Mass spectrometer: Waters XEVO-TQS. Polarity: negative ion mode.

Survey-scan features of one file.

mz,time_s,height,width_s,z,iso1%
143.210,1361,3.1e6,29,-,-
290.136,1363,4.1e6,61,-,-
140.713,1363,3.7e6,45,-,-
227.142,1363,3.5e6,42,-,-
114.720,1363,3.1e6,34,-,-
137.896,1363,2.8e6,79,-,-
269.074,1366,4.5e6,79,-,-
114.656,1366,4.4e6,97,-,-
375.085,1366,4.2e6,18,-,-
325.793,1366,4.0e6,40,-,-
231.751,1366,3.7e6,68,-,-
285.975,1366,3.6e6,90,-,-
351.016,1366,2.8e6,21,-,-
267.730,1369,3.7e6,37,-,-
281.109,1369,3.6e6,74,-,-
298.714,1369,3.6e6,34,-,-
185.144,1369,3.3e6,16,-,-
241.930,1369,3.3e6,21,-,-
311.902,1369,3.1e6,29,-,-
311.582,1369,3.0e6,16,-,-
239.177,1369,2.7e6,21,-,-
298.650,1371,4.4e6,45,-,-
274.900,1371,4.1e6,74,-,-
232.711,1371,4.0e6,66,-,-
231.687,1371,3.7e6,26,-,-
266.513,1371,3.1e6,37,-,-
276.820,1371,3.0e6,18,-,-
256.718,1371,2.7e6,18,-,-
285.527,1374,3.7e6,74,-,-
283.670,1374,3.5e6,29,-,-
264.209,1374,3.1e6,40,-,-
256.078,1374,2.7e6,21,-,-
312.030,1374,2.6e6,21,-,-
383.087,1376,4.4e6,84,-,-
199.101,1376,3.7e6,16,-,-
174.709,1376,2.8e6,18,-,-
118.753,1376,2.7e6,32,-,-
296.730,1376,2.5e6,24,-,-
221.252,1379,3.7e6,29,-,-
168.627,1379,3.6e6,71,-,-
196.604,1379,3.5e6,34,-,-
298.522,1379,3.3e6,24,-,-
117.281,1379,3.1e6,40,-,-
311.838,1379,2.9e6,42,-,-
293.401,1382,3.1e6,84,-,-
174.581,1382,2.6e6,26,-,-
267.794,1384,4.0e6,61,-,-
174.773,1384,3.5e6,61,-,-
174.645,1384,3.3e6,26,-,-
185.080,1384,2.9e6,24,-,-
170.996,1387,4.1e6,42,-,-
185.657,1387,3.6e6,13,-,-
186.233,1387,3.2e6,24,-,-
296.858,1387,3.0e6,37,-,-
248.844,1387,2.8e6,74,-,-
141.097,1390,4.0e6,103,-,-
242.058,1390,3.5e6,24,-,-
268.050,1390,3.5e6,50,-,-
255.886,1390,2.8e6,32,-,-
173.172,1390,2.7e6,21,-,-
311.710,1392,3.3e6,13,-,-
197.308,1392,3.2e6,18,-,-
143.018,1392,3.1e6,21,-,-
218.243,1395,3.9e6,37,-,-
374.637,1395,3.7e6,116,-,-
238.857,1395,3.6e6,21,-,-
118.881,1395,3.5e6,87,-,-
116.448,1395,3.3e6,61,-,-
134.055,1395,2.3e6,13,-,-
233.096,1398,4.0e6,26,-,-
256.014,1398,3.9e6,21,-,-
227.078,1398,3.7e6,53,-,-
217.667,1398,3.2e6,55,-,-
186.297,1398,3.0e6,18,-,-
239.049,1398,3.0e6,37,-,-
248.908,1398,2.9e6,29,-,-
265.361,1398,2.6e6,16,-,-
310.557,1400,3.6e6,42,-,-
143.146,1400,3.2e6,34,-,-
213.057,1400,2.9e6,29,-,-
220.996,1403,4.0e6,76,-,-
227.014,1403,3.0e6,50,-,-
140.713,1403,2.7e6,24,-,-
242.186,1405,4.1e6,87,-,-
168.563,1405,3.8e6,13,-,-
232.839,1405,3.7e6,40,-,-
133.991,1405,3.5e6,40,-,-
383.215,1405,2.9e6,47,-,-
298.522,1405,2.8e6,21,-,-
276.884,1405,2.8e6,29,-,-
227.270,1405,2.4e6,34,-,-
297.306,1408,3.9e6,29,-,-
235.976,1408,3.7e6,21,-,-
138.024,1408,3.7e6,82,-,-
213.121,1408,3.7e6,24,-,-
118.753,1408,3.2e6,29,-,-
114.592,1408,2.8e6,11,-,-
151.021,1408,2.7e6,21,-,-
185.721,1411,4.5e6,55,-,-
383.023,1411,4.2e6,92,-,-
169.267,1411,3.7e6,140,-,-
309.597,1411,3.3e6,61,-,-
382.831,1411,3.3e6,82,-,-
220.740,1411,3.2e6,45,-,-
286.167,1411,3.1e6,21,-,-
186.233,1411,3.1e6,24,-,-
311.646,1411,2.9e6,45,-,-
232.967,1411,2.9e6,29,-,-
141.289,1411,2.8e6,26,-,-
264.657,1413,3.9e6,32,-,-
156.655,1413,3.6e6,34,-,-
325.793,1413,2.5e6,21,-,-
221.316,1413,2.3e6,24,-,-
242.122,1416,3.7e6,58,-,-
374.573,1416,3.5e6,32,-,-
324.577,1416,3.5e6,32,-,-
221.252,1416,2.7e6,24,-,-
212.865,1416,2.4e6,24,-,-
256.655,1419,3.7e6,32,-,-
267.986,1419,3.6e6,66,-,-
186.105,1419,3.5e6,61,-,-
239.049,1419,2.9e6,34,-,-
220.100,1419,2.9e6,24,-,-
383.151,1419,2.9e6,16,-,-
348.903,1419,2.7e6,16,-,-
267.858,1419,2.7e6,18,-,-
242.314,1421,3.6e6,21,-,-
348.967,1421,3.5e6,29,-,-
297.178,1421,3.4e6,40,-,-
133.799,1421,2.9e6,21,-,-
231.687,1421,2.9e6,16,-,-
217.731,1424,4.5e6,126,-,-
325.601,1424,3.9e6,126,-,-
284.246,1424,2.9e6,29,-,-
310.429,1427,4.5e6,34,-,-
218.243,1427,4.3e6,42,-,-
184.760,1427,3.3e6,26,-,-
241.930,1427,3.3e6,34,-,-
134.055,1427,3.1e6,21,-,-
174.709,1427,3.1e6,21,-,-
266.513,1429,3.9e6,42,-,-
134.247,1429,3.3e6,24,-,-
276.692,1429,3.0e6,24,-,-
292.697,1429,3.0e6,21,-,-
269.202,1429,2.5e6,13,-,-
350.952,1432,3.9e6,29,-,-
286.231,1432,3.6e6,58,-,-
299.226,1432,2.9e6,13,-,-
274.964,1434,3.6e6,29,-,-
236.040,1434,3.6e6,53,-,-
312.094,1434,3.5e6,34,-,-
351.016,1434,2.9e6,26,-,-
140.777,1437,3.7e6,40,-,-
198.909,1437,3.5e6,24,-,-
350.760,1437,3.4e6,16,-,-
274.644,1437,3.1e6,21,-,-
140.841,1440,3.5e6,58,-,-
246.347,1440,3.2e6,13,-,-
172.724,1440,3.0e6,34,-,-
297.114,1442,3.6e6,45,-,-
274.772,1442,3.6e6,29,-,-
171.188,1442,3.2e6,26,-,-
156.655,1442,3.1e6,16,-,-
198.781,1442,3.0e6,45,-,-
114.592,1442,2.9e6,24,-,-
236.168,1442,2.8e6,34,-,-
233.031,1442,2.7e6,18,-,-
156.719,1442,2.7e6,34,-,-
285.655,1445,4.5e6,121,-,-
339.557,1445,3.5e6,18,-,-
238.025,1445,3.5e6,26,-,-
236.232,1445,3.2e6,24,-,-
151.085,1445,3.1e6,21,-,-
264.593,1445,2.4e6,29,-,-
175.221,1448,3.5e6,37,-,-
200.573,1448,3.0e6,45,-,-
374.445,1448,3.0e6,29,-,-
382.639,1448,3.0e6,21,-,-
298.522,1448,2.9e6,26,-,-
283.734,1448,2.6e6,18,-,-
118.625,1448,2.4e6,34,-,-
338.661,1450,4.4e6,53,-,-
312.158,1450,4.1e6,21,-,-
220.932,1450,3.5e6,16,-,-
172.980,1450,3.0e6,26,-,-
213.057,1450,2.9e6,21,-,-
198.973,1450,2.9e6,21,-,-
269.074,1453,3.8e6,50,-,-
227.206,1453,3.2e6,79,-,-
296.858,1453,2.9e6,26,-,-
171.316,1453,2.9e6,47,-,-
276.820,1456,3.8e6,37,-,-
269.138,1456,3.8e6,55,-,-
212.801,1456,3.6e6,37,-,-
276.884,1456,3.4e6,32,-,-
119.201,1456,3.2e6,71,-,-
267.858,1456,3.0e6,16,-,-
248.972,1456,2.7e6,21,-,-
269.010,1458,2.7e6,16,-,-
174.581,1458,2.7e6,21,-,-
